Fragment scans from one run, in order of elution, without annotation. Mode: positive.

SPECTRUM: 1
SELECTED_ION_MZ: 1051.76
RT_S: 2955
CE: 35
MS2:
443.366: 13%
447.700: 5%
541.662: 29%
657.495: 4%
694.605: 25%
782.028: 14%
842.357: 25%
883.072: 14%
1008.754: 5%
1011.931: 100%
1023.533: 8%
1033.189: 35%
1034.740: 10%
1036.136: 9%

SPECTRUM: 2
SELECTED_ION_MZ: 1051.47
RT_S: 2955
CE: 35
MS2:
474.879: 9%
499.428: 13%
557.571: 25%
565.326: 18%
568.576: 9%
654.595: 8%
660.417: 16%
781.771: 23%
812.281: 14%
872.731: 51%
937.238: 35%
953.702: 16%
959.367: 45%
962.310: 51%
985.599: 14%
1001.564: 12%
1005.833: 9%
1010.051: 28%
1018.822: 100%
1030.589: 29%
1031.901: 68%
1034.808: 39%

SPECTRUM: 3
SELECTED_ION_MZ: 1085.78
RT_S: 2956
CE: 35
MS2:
551.380: 11%
568.546: 15%
589.530: 13%
662.416: 27%
733.705: 29%
884.118: 8%
972.373: 69%
1007.858: 8%
1057.758: 15%
1068.291: 100%

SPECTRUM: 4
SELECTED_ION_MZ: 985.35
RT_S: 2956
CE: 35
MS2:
654.176: 17%
796.999: 21%
797.847: 19%
845.624: 15%
846.603: 26%
860.525: 16%
929.261: 34%
930.367: 32%
932.749: 16%
934.432: 27%
936.748: 33%
939.422: 24%
951.885: 53%
953.608: 38%
955.862: 46%
956.623: 54%
957.230: 26%
959.757: 35%
962.730: 100%
965.195: 21%
968.276: 55%
970.717: 40%

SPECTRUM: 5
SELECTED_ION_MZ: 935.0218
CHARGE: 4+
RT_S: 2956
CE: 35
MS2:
863.167: 18%
882.046: 13%
905.849: 76%
969.339: 13%
999.382: 21%
1099.492: 11%
1100.113: 23%
1139.297: 14%
1169.933: 41%
1207.420: 10%
1237.047: 9%
1886.661: 15%
1922.481: 72%
1937.563: 15%
1964.841: 13%
1969.936: 10%
1970.791: 100%
1975.918: 19%
1977.573: 57%
1990.782: 12%
1992.243: 9%
1998.813: 13%

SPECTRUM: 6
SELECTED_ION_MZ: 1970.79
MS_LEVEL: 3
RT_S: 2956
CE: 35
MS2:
1861.362: 13%
1907.567: 6%
1909.168: 10%
1913.346: 14%
1915.144: 4%
1918.168: 5%
1935.708: 5%
1939.211: 6%
1940.601: 18%
1954.309: 39%
1955.011: 37%
1966.179: 10%
1967.144: 100%

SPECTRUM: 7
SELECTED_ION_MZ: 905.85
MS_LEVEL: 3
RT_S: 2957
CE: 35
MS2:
353.480: 6%
418.103: 3%
512.125: 8%
518.047: 9%
615.292: 5%
673.190: 8%
745.063: 3%
781.974: 13%
800.922: 10%
801.820: 5%
816.257: 17%
825.388: 6%
831.184: 5%
849.096: 35%
862.845: 100%
871.051: 7%
873.738: 8%
877.676: 36%
879.144: 15%
881.594: 27%
882.610: 31%
883.221: 8%

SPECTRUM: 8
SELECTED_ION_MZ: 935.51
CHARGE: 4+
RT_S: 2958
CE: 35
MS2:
825.324: 5%
863.117: 9%
881.950: 11%
898.661: 6%
905.898: 37%
999.417: 9%
1010.735: 6%
1074.768: 8%
1094.851: 6%
1099.839: 19%
1139.125: 9%
1169.831: 42%
1207.591: 8%
1237.476: 7%
1293.844: 6%
1322.643: 9%
1938.538: 6%
1966.275: 63%
1970.935: 6%
1978.869: 7%
1982.312: 100%
1998.505: 11%

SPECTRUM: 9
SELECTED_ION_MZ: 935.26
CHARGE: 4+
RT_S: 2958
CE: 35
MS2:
862.798: 12%
905.741: 36%
1020.750: 24%
1049.447: 31%
1099.538: 18%
1169.841: 52%
1207.316: 13%
1838.072: 13%
1898.871: 20%
1924.007: 22%
1937.225: 13%
1947.098: 66%
1965.686: 22%
1973.220: 100%
1976.195: 15%
1977.684: 31%
1979.249: 19%
1980.924: 16%
1992.413: 20%
1993.537: 15%
1996.032: 29%
1998.213: 59%

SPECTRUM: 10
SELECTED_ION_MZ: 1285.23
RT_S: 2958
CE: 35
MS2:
711.461: 15%
731.766: 19%
983.168: 15%
1071.159: 15%
1076.174: 24%
1094.813: 18%
1120.780: 22%
1146.443: 29%
1151.981: 19%
1180.161: 40%
1224.566: 45%
1229.128: 52%
1230.156: 73%
1243.877: 18%
1253.937: 28%
1255.987: 100%
1257.423: 61%
1258.801: 33%
1261.351: 61%
1262.708: 44%
1264.844: 49%
1268.472: 20%

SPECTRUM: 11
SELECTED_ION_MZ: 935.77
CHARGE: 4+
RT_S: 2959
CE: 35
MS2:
862.859: 8%
863.522: 12%
877.533: 7%
881.713: 6%
882.333: 13%
905.911: 100%
999.648: 19%
1094.701: 7%
1099.744: 32%
1100.387: 12%
1139.212: 17%
1169.937: 73%
1207.794: 11%
1237.757: 7%
1293.788: 6%
1322.533: 13%
1926.154: 22%
1958.575: 8%
1972.359: 8%
1977.393: 10%
1986.454: 11%
1999.349: 6%

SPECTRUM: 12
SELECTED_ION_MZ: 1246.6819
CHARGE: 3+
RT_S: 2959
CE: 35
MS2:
1074.632: 11%
1139.174: 21%
1151.824: 12%
1189.708: 10%
1207.362: 14%
1293.708: 14%
1420.435: 12%
1498.389: 13%
1648.789: 21%
1649.445: 13%
1818.704: 17%
1856.850: 8%
1955.142: 9%
1962.213: 47%
1965.022: 15%
1970.662: 26%
1972.022: 12%
1974.357: 16%
1993.096: 11%
1993.984: 25%
1995.521: 28%
1999.998: 100%

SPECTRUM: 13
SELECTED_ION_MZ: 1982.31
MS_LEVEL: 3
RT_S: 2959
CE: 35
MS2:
1722.491: 8%
1861.382: 9%
1891.468: 16%
1912.049: 15%
1915.101: 15%
1916.294: 11%
1939.074: 27%
1940.153: 19%
1947.287: 8%
1948.779: 21%
1952.965: 8%
1954.135: 8%
1955.722: 9%
1958.288: 10%
1961.158: 17%
1964.916: 100%
1966.545: 25%
1968.326: 8%
1969.034: 21%
1972.676: 42%
1976.325: 27%
1977.963: 21%

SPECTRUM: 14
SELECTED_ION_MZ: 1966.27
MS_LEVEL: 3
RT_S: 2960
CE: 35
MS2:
1821.480: 22%
1843.450: 10%
1852.922: 10%
1890.539: 100%
1895.048: 63%
1898.277: 25%
1907.650: 12%
1909.436: 10%
1912.052: 88%
1920.720: 8%
1922.010: 22%
1923.665: 43%
1924.848: 8%
1926.672: 6%
1933.441: 14%
1934.762: 7%
1939.343: 14%
1947.884: 14%
1949.903: 9%
1951.761: 6%
1955.980: 7%
1961.570: 13%

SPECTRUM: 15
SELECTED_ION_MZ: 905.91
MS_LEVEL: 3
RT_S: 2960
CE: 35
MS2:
462.377: 6%
489.406: 5%
711.547: 8%
782.388: 4%
825.095: 35%
825.859: 6%
834.892: 43%
835.550: 4%
836.413: 10%
842.796: 6%
853.997: 13%
862.693: 24%
863.379: 8%
864.841: 5%
877.579: 100%
879.002: 11%

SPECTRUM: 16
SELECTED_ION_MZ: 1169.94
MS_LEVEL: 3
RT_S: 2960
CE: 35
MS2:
381.547: 13%
654.448: 36%
989.666: 71%
1034.111: 100%
1083.187: 75%
1115.605: 48%
1139.199: 91%

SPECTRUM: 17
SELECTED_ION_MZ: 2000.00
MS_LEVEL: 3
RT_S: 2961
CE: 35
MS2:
1824.774: 3%
1888.043: 13%
1893.690: 23%
1897.070: 4%
1898.293: 3%
1910.677: 10%
1915.569: 4%
1929.029: 10%
1943.291: 7%
1948.654: 38%
1956.383: 4%
1961.014: 49%
1968.009: 6%
1978.798: 9%
1982.328: 17%
1986.694: 11%
1987.852: 4%
1990.485: 10%
1991.815: 4%
1992.750: 100%
1994.315: 8%
1998.028: 5%

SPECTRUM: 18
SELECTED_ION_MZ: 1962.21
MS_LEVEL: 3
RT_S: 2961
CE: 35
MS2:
1733.282: 10%
1771.019: 6%
1808.181: 6%
1809.250: 6%
1859.754: 5%
1871.552: 8%
1877.943: 15%
1878.623: 9%
1888.685: 4%
1891.405: 6%
1908.404: 11%
1913.925: 8%
1917.480: 4%
1934.990: 7%
1938.010: 12%
1939.537: 5%
1947.437: 11%
1954.238: 39%
1954.979: 6%
1955.822: 27%
1958.032: 100%
1959.875: 5%

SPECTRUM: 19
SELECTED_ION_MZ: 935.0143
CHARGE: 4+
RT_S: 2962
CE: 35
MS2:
863.005: 25%
882.035: 20%
905.838: 100%
999.573: 13%
1074.425: 13%
1099.757: 49%
1139.218: 24%
1151.618: 11%
1169.810: 86%
1322.366: 15%
1885.453: 55%
1932.922: 25%
1952.910: 14%
1956.209: 18%
1957.566: 12%
1970.119: 27%
1971.328: 15%
1974.997: 41%
1986.423: 13%
1988.108: 12%
1992.741: 22%
1994.729: 23%

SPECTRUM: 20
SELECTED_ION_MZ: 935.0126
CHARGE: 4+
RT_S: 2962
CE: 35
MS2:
905.768: 18%
1169.654: 33%
1868.744: 14%
1879.761: 14%
1939.226: 36%
1943.365: 56%
1945.363: 15%
1947.207: 20%
1953.530: 39%
1954.882: 24%
1957.678: 15%
1959.253: 16%
1961.592: 32%
1967.827: 44%
1968.521: 13%
1969.475: 23%
1981.759: 16%
1983.744: 16%
1986.574: 49%
1988.879: 100%
1991.728: 36%
1997.685: 25%

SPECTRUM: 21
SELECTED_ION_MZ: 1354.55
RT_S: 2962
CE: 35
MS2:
1212.472: 56%
1228.442: 100%
1258.582: 76%
1289.067: 97%
1317.725: 78%

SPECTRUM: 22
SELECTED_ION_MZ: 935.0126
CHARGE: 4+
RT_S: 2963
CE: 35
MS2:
547.901: 9%
863.072: 28%
877.584: 10%
882.102: 31%
898.654: 9%
905.965: 100%
999.440: 34%
1099.873: 63%
1139.393: 27%
1151.738: 14%
1169.957: 90%
1207.510: 11%
1237.299: 26%
1293.927: 15%
1322.454: 20%
1922.217: 29%
1923.850: 28%
1974.270: 26%
1982.175: 11%
1983.573: 52%
1991.504: 47%
1996.814: 14%

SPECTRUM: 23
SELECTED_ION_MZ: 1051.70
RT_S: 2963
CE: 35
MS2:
344.122: 21%
707.618: 48%
980.838: 100%
1015.840: 32%
1023.328: 91%
1033.341: 50%

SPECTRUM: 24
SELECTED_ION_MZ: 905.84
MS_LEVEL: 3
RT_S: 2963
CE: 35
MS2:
455.364: 9%
568.637: 18%
597.371: 10%
625.683: 31%
654.586: 22%
658.637: 30%
711.511: 13%
759.647: 8%
760.775: 7%
768.579: 13%
824.770: 59%
843.276: 10%
845.588: 6%
863.320: 19%
864.759: 25%
878.300: 10%
882.142: 100%

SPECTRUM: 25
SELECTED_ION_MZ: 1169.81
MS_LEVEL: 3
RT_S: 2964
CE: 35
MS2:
467.093: 14%
582.925: 32%
589.548: 30%
616.391: 15%
680.673: 43%
766.360: 51%
829.385: 41%
846.011: 19%
884.277: 20%
895.963: 41%
990.236: 15%
1020.727: 31%
1024.141: 31%
1074.643: 62%
1079.832: 49%
1091.952: 49%
1103.380: 100%
1130.736: 51%
1131.762: 73%
1138.760: 60%
1139.540: 27%
1145.038: 23%

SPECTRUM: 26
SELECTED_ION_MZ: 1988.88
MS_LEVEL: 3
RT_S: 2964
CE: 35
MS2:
1892.884: 8%
1903.640: 61%
1922.755: 13%
1925.297: 90%
1927.089: 35%
1936.348: 22%
1937.563: 100%
1950.379: 10%
1952.702: 15%
1953.496: 8%
1957.676: 15%
1962.908: 24%
1968.822: 10%
1971.021: 23%
1972.657: 34%
1975.894: 13%
1977.445: 22%
1978.140: 15%
1979.024: 27%
1980.001: 10%
1981.122: 22%
1984.813: 38%

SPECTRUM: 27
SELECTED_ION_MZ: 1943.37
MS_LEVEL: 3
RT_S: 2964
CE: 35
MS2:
1764.052: 17%
1844.882: 100%
1845.857: 16%
1849.702: 23%
1850.419: 12%
1851.391: 40%
1878.679: 12%
1880.050: 43%
1881.846: 10%
1884.370: 41%
1887.668: 57%
1907.148: 7%
1910.925: 35%
1917.201: 12%
1921.142: 12%
1925.571: 12%
1926.243: 14%
1932.372: 53%
1934.552: 24%
1935.615: 13%
1937.429: 12%
1939.308: 9%

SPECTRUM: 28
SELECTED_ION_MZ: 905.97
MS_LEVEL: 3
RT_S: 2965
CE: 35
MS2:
435.337: 21%
503.804: 14%
617.528: 6%
625.744: 8%
714.110: 24%
742.428: 43%
792.510: 11%
801.348: 31%
819.324: 17%
825.305: 78%
834.757: 32%
839.085: 15%
841.814: 12%
849.238: 39%
850.351: 26%
863.047: 100%
863.807: 13%
867.027: 11%
877.537: 66%
878.747: 6%
883.028: 10%
883.795: 17%

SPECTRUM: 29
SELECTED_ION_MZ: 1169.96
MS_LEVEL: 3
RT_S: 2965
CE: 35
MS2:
486.122: 18%
607.906: 22%
640.721: 15%
754.846: 32%
794.234: 15%
826.688: 48%
921.755: 95%
983.471: 23%
1011.115: 39%
1030.140: 68%
1053.933: 51%
1055.314: 58%
1074.518: 100%
1080.829: 42%
1095.293: 58%
1099.658: 91%
1113.215: 67%
1121.484: 35%
1131.878: 87%
1139.693: 27%
1143.756: 84%
1155.100: 22%

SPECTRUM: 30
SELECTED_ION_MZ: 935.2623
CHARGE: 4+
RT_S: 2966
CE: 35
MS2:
825.031: 11%
863.221: 27%
881.874: 15%
905.828: 100%
999.333: 13%
1099.748: 29%
1139.298: 18%
1169.819: 55%
1237.267: 12%
1293.590: 10%
1778.873: 27%
1902.976: 12%
1940.854: 21%
1949.814: 25%
1954.497: 12%
1974.037: 9%
1978.531: 31%
1979.346: 9%
1979.969: 20%
1987.573: 16%
1992.531: 13%
1999.889: 15%

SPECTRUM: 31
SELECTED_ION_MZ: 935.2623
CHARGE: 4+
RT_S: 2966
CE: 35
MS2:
881.975: 5%
898.860: 8%
905.724: 40%
943.414: 11%
999.374: 7%
1010.397: 11%
1051.902: 9%
1099.699: 11%
1169.662: 35%
1914.695: 6%
1943.094: 100%
1951.311: 9%
1960.290: 23%
1968.515: 23%
1969.377: 5%
1978.469: 28%
1981.068: 5%
1988.762: 26%
1990.945: 8%
1993.018: 25%
1995.099: 24%
1997.538: 19%

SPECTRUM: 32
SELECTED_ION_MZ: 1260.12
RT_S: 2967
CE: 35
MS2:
426.190: 6%
507.167: 5%
714.468: 6%
825.472: 7%
927.746: 3%
1001.831: 3%
1057.117: 10%
1062.212: 6%
1093.098: 10%
1214.476: 16%
1223.886: 3%
1232.637: 41%
1233.263: 8%
1235.022: 10%
1237.069: 18%
1238.383: 100%
1239.332: 9%
1243.281: 11%

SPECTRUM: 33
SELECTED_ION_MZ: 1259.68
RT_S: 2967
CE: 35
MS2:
773.618: 5%
812.949: 3%
829.880: 5%
928.355: 6%
969.421: 8%
974.956: 5%
1020.168: 15%
1054.163: 10%
1062.953: 10%
1150.979: 11%
1163.414: 7%
1174.085: 5%
1191.198: 3%
1220.775: 14%
1232.022: 12%
1235.618: 13%
1238.174: 100%
1238.972: 11%

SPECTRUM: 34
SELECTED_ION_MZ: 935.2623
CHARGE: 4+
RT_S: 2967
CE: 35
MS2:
862.986: 16%
881.940: 25%
905.938: 100%
999.423: 14%
1099.805: 42%
1139.451: 18%
1151.756: 13%
1169.391: 19%
1170.024: 60%
1207.878: 13%
1293.838: 10%
1322.473: 12%
1957.377: 25%
1960.599: 22%
1962.006: 13%
1962.618: 11%
1967.890: 13%
1984.810: 11%
1993.948: 19%
1996.498: 76%
1997.873: 14%
1998.665: 12%

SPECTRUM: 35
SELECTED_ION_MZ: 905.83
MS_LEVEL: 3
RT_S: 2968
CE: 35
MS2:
299.795: 70%
711.456: 50%
893.652: 100%

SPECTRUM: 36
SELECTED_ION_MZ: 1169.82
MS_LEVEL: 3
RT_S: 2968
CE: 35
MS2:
494.319: 65%
495.483: 18%
683.480: 15%
739.299: 29%
824.890: 21%
830.913: 24%
872.659: 100%
899.969: 56%
921.480: 43%
1020.550: 15%
1054.732: 42%
1076.412: 65%
1085.540: 81%
1132.116: 96%
1132.780: 24%
1137.030: 35%
1139.038: 33%
1154.603: 29%

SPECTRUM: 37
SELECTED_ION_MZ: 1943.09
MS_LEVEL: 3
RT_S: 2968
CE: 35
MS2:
1699.841: 12%
1771.615: 5%
1795.629: 12%
1809.842: 4%
1844.536: 4%
1863.154: 18%
1867.819: 9%
1871.760: 4%
1876.620: 4%
1886.034: 6%
1897.193: 8%
1906.728: 9%
1914.071: 4%
1916.857: 5%
1917.926: 9%
1920.318: 100%
1921.301: 8%
1928.202: 5%
1935.545: 15%
1938.711: 4%
1940.112: 11%
1941.447: 11%

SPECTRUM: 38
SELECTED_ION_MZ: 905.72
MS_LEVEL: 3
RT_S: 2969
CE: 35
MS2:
675.505: 100%

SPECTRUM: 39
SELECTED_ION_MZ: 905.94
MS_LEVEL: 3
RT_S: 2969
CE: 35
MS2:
339.057: 24%
643.520: 32%
759.045: 7%
806.105: 11%
825.083: 40%
828.123: 53%
837.100: 8%
840.846: 64%
853.659: 32%
863.540: 100%
870.474: 66%
871.280: 11%
872.962: 31%
874.582: 33%

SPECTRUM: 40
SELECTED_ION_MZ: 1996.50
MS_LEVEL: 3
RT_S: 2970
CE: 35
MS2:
1884.343: 4%
1918.867: 3%
1927.276: 4%
1929.719: 10%
1936.863: 4%
1939.302: 4%
1945.787: 7%
1947.898: 3%
1955.798: 8%
1961.535: 8%
1971.831: 100%
1973.848: 10%
1975.414: 4%
1979.459: 8%
1983.702: 3%
1985.346: 21%
1991.955: 11%
1994.768: 4%
1996.528: 25%

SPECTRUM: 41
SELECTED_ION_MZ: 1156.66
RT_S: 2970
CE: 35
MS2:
908.333: 3%
968.358: 7%
1020.197: 51%
1057.600: 7%
1110.758: 100%
1112.256: 5%
1138.724: 4%

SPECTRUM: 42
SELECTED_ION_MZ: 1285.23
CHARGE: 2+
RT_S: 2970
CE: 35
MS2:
1293.413: 6%
1306.899: 5%
1325.105: 5%
1346.056: 7%
1366.858: 9%
1450.139: 5%
1480.798: 6%
1860.001: 8%
1911.337: 32%
1924.210: 14%
1945.350: 6%
1955.111: 17%
1958.901: 100%
1962.454: 5%
1964.162: 5%
1965.797: 7%
1971.537: 10%
1975.551: 21%
1988.681: 8%
1989.833: 29%
1992.997: 13%
1994.726: 16%

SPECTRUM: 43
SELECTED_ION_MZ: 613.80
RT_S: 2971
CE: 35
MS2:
232.177: 39%
287.062: 57%
404.119: 18%
530.466: 41%
547.982: 18%
549.518: 58%
585.123: 23%
585.970: 100%
588.923: 20%

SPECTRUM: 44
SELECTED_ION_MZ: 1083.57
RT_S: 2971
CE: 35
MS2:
412.825: 39%
490.429: 39%
531.386: 20%
607.589: 43%
678.764: 26%
726.768: 49%
786.749: 29%
805.963: 54%
840.659: 25%
841.721: 62%
885.730: 40%
930.377: 23%
934.602: 31%
955.971: 32%
970.948: 78%
972.370: 100%
981.416: 17%
986.005: 45%
1055.270: 56%
1060.097: 37%
1066.484: 60%
1070.192: 39%

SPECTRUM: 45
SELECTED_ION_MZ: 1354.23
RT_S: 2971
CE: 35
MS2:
721.895: 32%
841.346: 100%
1019.857: 46%
1289.254: 70%

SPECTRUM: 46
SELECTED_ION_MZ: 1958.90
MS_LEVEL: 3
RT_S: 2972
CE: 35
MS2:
1782.496: 6%
1808.445: 13%
1813.515: 7%
1855.685: 7%
1888.875: 24%
1890.660: 5%
1893.351: 6%
1906.336: 10%
1911.064: 8%
1911.910: 5%
1914.701: 5%
1921.067: 7%
1931.529: 5%
1937.440: 6%
1939.442: 7%
1940.452: 16%
1941.635: 6%
1943.263: 100%
1947.420: 9%
1949.269: 6%
1951.292: 9%
1953.584: 12%

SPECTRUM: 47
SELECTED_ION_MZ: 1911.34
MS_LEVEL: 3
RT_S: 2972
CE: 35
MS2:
1615.827: 6%
1627.097: 5%
1661.495: 6%
1752.955: 18%
1774.397: 5%
1816.114: 6%
1820.326: 19%
1842.810: 40%
1845.925: 7%
1863.123: 6%
1866.289: 7%
1867.042: 8%
1876.649: 18%
1878.531: 9%
1880.997: 100%
1888.567: 10%
1890.548: 10%
1894.656: 5%
1895.897: 7%
1898.824: 9%
1899.996: 7%
1901.029: 5%

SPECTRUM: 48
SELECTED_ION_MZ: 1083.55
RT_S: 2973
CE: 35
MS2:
555.369: 28%
690.246: 18%
741.406: 32%
983.563: 42%
998.000: 83%
1054.164: 98%
1063.420: 57%
1065.085: 60%
1065.764: 100%

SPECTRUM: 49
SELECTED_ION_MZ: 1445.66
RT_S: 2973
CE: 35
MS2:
674.228: 5%
698.629: 10%
875.211: 8%
961.687: 16%
980.499: 11%
1037.807: 9%
1073.594: 10%
1094.701: 7%
1151.871: 5%
1196.723: 11%
1203.645: 5%
1228.987: 13%
1230.241: 7%
1235.002: 9%
1249.119: 7%
1283.625: 12%
1293.364: 16%
1307.541: 10%
1325.309: 5%
1369.998: 9%
1377.393: 16%
1390.296: 100%

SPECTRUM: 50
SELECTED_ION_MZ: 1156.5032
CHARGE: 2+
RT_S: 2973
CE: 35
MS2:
1829.827: 13%
1837.537: 7%
1840.075: 10%
1897.530: 8%
1908.864: 18%
1910.169: 24%
1956.105: 10%
1957.791: 20%
1965.224: 10%
1966.256: 8%
1969.140: 33%
1971.305: 31%
1978.802: 12%
1979.723: 7%
1988.319: 100%
1988.985: 49%
1991.000: 20%
1992.158: 26%
1993.313: 7%
1995.847: 17%
1996.873: 8%
1999.491: 7%

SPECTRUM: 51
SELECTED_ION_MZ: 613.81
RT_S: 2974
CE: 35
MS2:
318.994: 38%
433.144: 18%
456.111: 18%
486.244: 84%
539.863: 100%
589.094: 23%
595.381: 40%
599.409: 22%

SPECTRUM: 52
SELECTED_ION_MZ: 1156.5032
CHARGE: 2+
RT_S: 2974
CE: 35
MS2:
1821.800: 25%
1862.271: 9%
1907.622: 16%
1915.439: 14%
1920.871: 14%
1943.519: 46%
1950.452: 14%
1952.277: 13%
1961.737: 8%
1966.513: 14%
1968.765: 11%
1979.015: 18%
1980.457: 12%
1983.213: 9%
1983.899: 14%
1985.327: 7%
1986.083: 100%
1987.154: 11%
1990.035: 22%
1993.819: 11%
1997.923: 11%
1999.153: 10%

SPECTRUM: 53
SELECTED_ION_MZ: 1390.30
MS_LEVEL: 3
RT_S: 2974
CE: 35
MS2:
487.894: 19%
1129.927: 20%
1182.901: 75%
1220.726: 26%
1298.332: 100%

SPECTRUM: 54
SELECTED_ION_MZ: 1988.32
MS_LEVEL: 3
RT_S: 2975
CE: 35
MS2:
1847.682: 5%
1851.144: 5%
1859.575: 4%
1882.641: 3%
1896.757: 6%
1910.262: 10%
1920.420: 100%
1924.025: 5%
1942.950: 4%
1957.018: 4%
1959.349: 3%
1962.280: 7%
1963.493: 7%
1967.924: 5%
1970.929: 8%
1975.347: 13%
1977.561: 3%
1978.412: 4%

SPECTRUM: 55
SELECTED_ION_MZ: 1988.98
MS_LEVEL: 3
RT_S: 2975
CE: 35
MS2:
1822.490: 14%
1906.004: 13%
1920.483: 19%
1921.229: 37%
1928.953: 43%
1934.835: 20%
1944.220: 39%
1947.628: 20%
1949.830: 75%
1952.446: 48%
1953.064: 17%
1956.374: 18%
1965.412: 25%
1966.252: 13%
1971.826: 64%
1974.915: 17%
1978.722: 100%
1980.704: 34%
1982.345: 29%
1983.017: 98%
1984.345: 17%
1987.448: 80%

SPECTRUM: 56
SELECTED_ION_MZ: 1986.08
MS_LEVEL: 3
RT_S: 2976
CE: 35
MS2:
1790.944: 63%
1852.272: 13%
1853.658: 17%
1860.586: 19%
1877.203: 13%
1911.430: 23%
1919.396: 37%
1923.094: 21%
1926.188: 21%
1929.855: 17%
1933.238: 15%
1934.376: 100%
1963.284: 13%
1964.174: 25%
1969.260: 61%
1974.416: 32%
1977.547: 16%
1980.687: 23%
1981.453: 17%
1982.112: 66%
1982.860: 25%
1984.334: 32%

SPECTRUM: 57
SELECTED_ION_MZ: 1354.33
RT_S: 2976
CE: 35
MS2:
456.891: 46%
626.493: 100%
843.468: 59%
885.426: 22%
1180.557: 46%
1254.888: 90%
1259.032: 46%
1310.435: 50%
1325.986: 36%
1335.945: 28%

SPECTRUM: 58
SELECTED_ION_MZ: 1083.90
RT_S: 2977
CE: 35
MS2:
644.166: 73%
771.034: 66%
800.671: 14%
844.297: 29%
902.185: 100%
955.419: 11%
986.670: 10%
1048.487: 25%
1065.667: 11%

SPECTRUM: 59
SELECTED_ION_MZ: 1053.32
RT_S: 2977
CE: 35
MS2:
410.439: 42%
490.385: 15%
591.651: 12%
597.194: 23%
605.576: 30%
652.529: 44%
666.693: 34%
669.296: 27%
700.216: 23%
787.486: 80%
834.843: 19%
876.668: 36%
878.816: 33%
893.731: 88%
921.239: 100%
939.196: 14%
949.638: 98%
973.015: 39%
1017.027: 29%
1018.660: 60%

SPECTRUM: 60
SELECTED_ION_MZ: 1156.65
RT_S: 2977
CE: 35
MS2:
615.346: 25%
644.629: 34%
733.156: 26%
764.642: 29%
1056.345: 69%
1059.247: 11%
1075.559: 23%
1076.649: 23%
1099.543: 21%
1100.768: 100%
1121.770: 46%
1122.471: 58%
1123.979: 38%
1138.865: 14%
1141.229: 96%
1142.784: 14%
1144.055: 46%

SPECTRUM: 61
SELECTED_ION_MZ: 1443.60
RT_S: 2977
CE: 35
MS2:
892.538: 17%
1016.519: 13%
1079.977: 10%
1141.530: 32%
1280.642: 36%
1282.489: 10%
1343.635: 5%
1408.113: 7%
1414.698: 30%
1415.952: 16%
1421.782: 100%
1424.687: 12%

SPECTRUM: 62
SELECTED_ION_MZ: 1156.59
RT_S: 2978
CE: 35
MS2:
322.929: 6%
531.870: 5%
647.325: 27%
742.360: 31%
847.120: 9%
923.802: 7%
964.679: 44%
984.160: 100%
999.527: 13%
1044.611: 9%
1112.191: 48%
1113.173: 42%
1125.478: 26%
1126.273: 64%
1135.149: 67%

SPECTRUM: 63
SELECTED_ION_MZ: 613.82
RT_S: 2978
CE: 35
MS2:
333.290: 100%
566.949: 93%
595.379: 24%
596.479: 93%

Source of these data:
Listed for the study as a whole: food metagenome, blank sample
MS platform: LTQ-FT (Thermo Fisher Scientific)
Sample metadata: food: Liquid milk; organism: food metagenome
Project: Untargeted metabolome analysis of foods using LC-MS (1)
